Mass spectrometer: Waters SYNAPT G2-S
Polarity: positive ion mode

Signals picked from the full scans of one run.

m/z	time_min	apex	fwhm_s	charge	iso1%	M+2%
614.183	3.55	3.2e2	11	-	-	-
142.034	3.55	3.0e2	51	-	-	-
298.824	3.55	1.6e2	15	-	-	-
753.243	3.55	1.4e2	15	-	-	-
772.238	3.59	3.4e2	41	-	-	-
266.997	3.59	3.3e2	18	-	-	-
706.129	3.59	3.1e2	23	-	-	-
133.085	3.59	2.9e2	32	-	-	-
431.087	3.59	2.6e2	28	-	-	-
1133.313	3.59	1.8e2	15	-	-	-
333.031	3.64	4.4e2	24	-	-	-
283.048	3.64	3.3e2	26	-	-	-
178.872	3.64	3.0e2	32	-	-	-
501.280	3.64	2.7e2	77	-	-	-
103.954	3.64	2.5e2	30	-	-	-
1128.300	3.64	2.1e2	17	-	-	-
517.247	3.64	2.0e2	16	-	-	-
571.599	3.67	4.0e2	28	-	-	-
311.201	3.67	3.7e2	35	-	-	-
82.997	3.67	2.4e2	37	-	-	-
929.188	3.67	2.4e2	24	-	-	-
577.127	3.67	2.3e2	17	-	-	-
141.911	3.67	2.3e2	8	-	-	-
158.164	3.67	2.2e2	37	-	-	-
332.730	3.71	2.8e2	28	-	-	-
332.996	3.71	2.5e2	17	-	-	-
182.058	3.71	2.0e2	13	-	-	-
763.219	3.74	2.7e2	41	-	-	-
101.949	3.74	2.7e2	49	-	-	-
873.268	3.74	2.5e2	39	-	-	-
516.241	3.74	2.5e2	37	-	-	-
213.239	3.74	2.5e2	24	-	-	-
147.168	3.74	1.8e2	15	-	-	-
260.207	3.74	1.7e2	19	-	-	-
546.399	3.74	1.6e2	13	-	-	-
663.453	3.77	3.6e2	24	-	-	-
855.167	3.77	2.1e2	45	-	-	-
429.237	3.77	1.9e2	24	-	-	-
519.137	3.81	4.6e2	99	-	-	-
614.174	3.81	3.1e2	20	-	-	-
